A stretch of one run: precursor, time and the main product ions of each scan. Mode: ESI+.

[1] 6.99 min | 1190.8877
strong (>30%): 786.5958 808.5793 809.5776 810.5975
medium (5-30%): 184.0720 787.6009 1190.8843
weak (<5%): 749.5137 760.5823 774.6137 788.6069 811.5953

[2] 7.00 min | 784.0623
strong (>30%): 184.0726
medium (5-30%): 185.0753
weak (<5%): 124.9984 760.5831 761.5929 762.5923 763.5947

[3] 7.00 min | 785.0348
strong (>30%): 184.0728
medium (5-30%): 185.0764 760.5901 782.5624
weak (<5%): 124.9998 761.5916

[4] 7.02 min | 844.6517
strong (>30%): 786.5977
medium (5-30%): 184.0736 844.6509

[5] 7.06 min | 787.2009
strong (>30%): 184.0734
medium (5-30%): 125.0004 185.0761 785.0703
weak (<5%): 86.0980 524.3701 784.0729

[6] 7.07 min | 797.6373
strong (>30%): 797.6310
medium (5-30%): 184.0734 786.5971
weak (<5%): 185.0761 625.5151 656.5588 749.5039 779.6407 787.5995 788.6021 789.6066 795.0732

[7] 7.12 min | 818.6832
strong (>30%): 184.0735 760.5836
weak (<5%): 759.5277

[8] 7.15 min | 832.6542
strong (>30%): 774.5997
medium (5-30%): 184.0732 649.5151 773.5056

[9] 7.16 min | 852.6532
strong (>30%): 794.6039
medium (5-30%): 184.0732 852.6529

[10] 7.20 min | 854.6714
strong (>30%): 796.6193
medium (5-30%): 184.0731 854.6677

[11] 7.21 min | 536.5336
strong (>30%): 265.2713 536.5302
medium (5-30%): 264.2693 266.2758 283.2810 518.5167
weak (<5%): 252.2666 253.2707 254.2775 271.2855 281.0525 282.2810 284.2854 506.5188

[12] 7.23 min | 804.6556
strong (>30%): 746.6052
medium (5-30%): 184.0740 253.0898 804.6566
weak (<5%): 195.0365

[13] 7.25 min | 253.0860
strong (>30%): 59.0635 116.9683 195.0369
medium (5-30%): 134.9789
weak (<5%): 88.9380 114.9547 152.9921

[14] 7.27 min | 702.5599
strong (>30%): 339.2893 364.2608 561.5211
medium (5-30%): 311.2594 313.2709 390.2753 462.3018 684.5255
weak (<5%): 135.1181 266.2865 279.2671 392.2918 438.2984

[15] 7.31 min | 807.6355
strong (>30%): 807.6290
medium (5-30%): 624.5644 748.5555
weak (<5%): 184.0720 185.0756 579.5355 720.5465 749.6096 762.5988 796.6054 805.0466

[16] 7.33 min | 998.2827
strong (>30%): 998.2836
medium (5-30%): 281.0512 341.0201 355.0714 371.1019 429.0874 445.1181 503.1027 519.1454 762.6084 963.2522
weak (<5%): 207.0284 221.0841 223.0611 297.0813 593.1740 651.1618 720.5365 725.1609 762.5804 797.0879 940.6429

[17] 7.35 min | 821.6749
strong (>30%): 763.6028
medium (5-30%): 184.0738 762.5985
weak (<5%): 185.0769

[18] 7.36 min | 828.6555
strong (>30%): 770.6039
medium (5-30%): 184.0728 828.6536
weak (<5%): 385.2723 444.3234

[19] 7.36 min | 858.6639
strong (>30%): 800.6153
medium (5-30%): 184.0728 858.6653

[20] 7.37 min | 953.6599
strong (>30%): 759.6343
medium (5-30%): 184.0727

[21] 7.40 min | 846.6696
strong (>30%): 788.6107
medium (5-30%): 184.0734

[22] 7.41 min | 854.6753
strong (>30%): 796.6172
medium (5-30%): 184.0730 854.6683

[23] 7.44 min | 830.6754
strong (>30%): 772.6173
medium (5-30%): 184.0740 830.6684

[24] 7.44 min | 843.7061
strong (>30%): 785.6519
medium (5-30%): 184.0744 843.7011

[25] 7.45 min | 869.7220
strong (>30%): 811.6654
medium (5-30%): 184.0742 869.7176

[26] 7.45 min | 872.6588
strong (>30%): 814.6284 872.6547
medium (5-30%): 184.0741
weak (<5%): 813.6042 813.6599

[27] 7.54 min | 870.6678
strong (>30%): 812.6456
medium (5-30%): 184.0732 811.5596
weak (<5%): 811.6624

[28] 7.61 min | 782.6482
strong (>30%): 184.0733 602.5854 764.6364
medium (5-30%): 262.2526 584.5731 599.5016 620.5969 641.5804 723.5012
weak (<5%): 577.5148 599.5594

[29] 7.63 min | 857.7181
strong (>30%): 799.6592
medium (5-30%): 184.0731
weak (<5%): 798.6336

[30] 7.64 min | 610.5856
strong (>30%): 313.2739 337.2730 575.5038
medium (5-30%): 311.2566 339.2887 355.0688 593.5132
weak (<5%): 221.0855 263.2369 266.9980 281.0554 356.0662

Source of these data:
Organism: Homo sapiens
This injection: clinical group: healthy control; method: positive mode QTOF; material: fasted plasma
Dataset: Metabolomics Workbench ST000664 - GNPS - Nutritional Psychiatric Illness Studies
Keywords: Metabolomics Workbench, ST000664, MS analysis
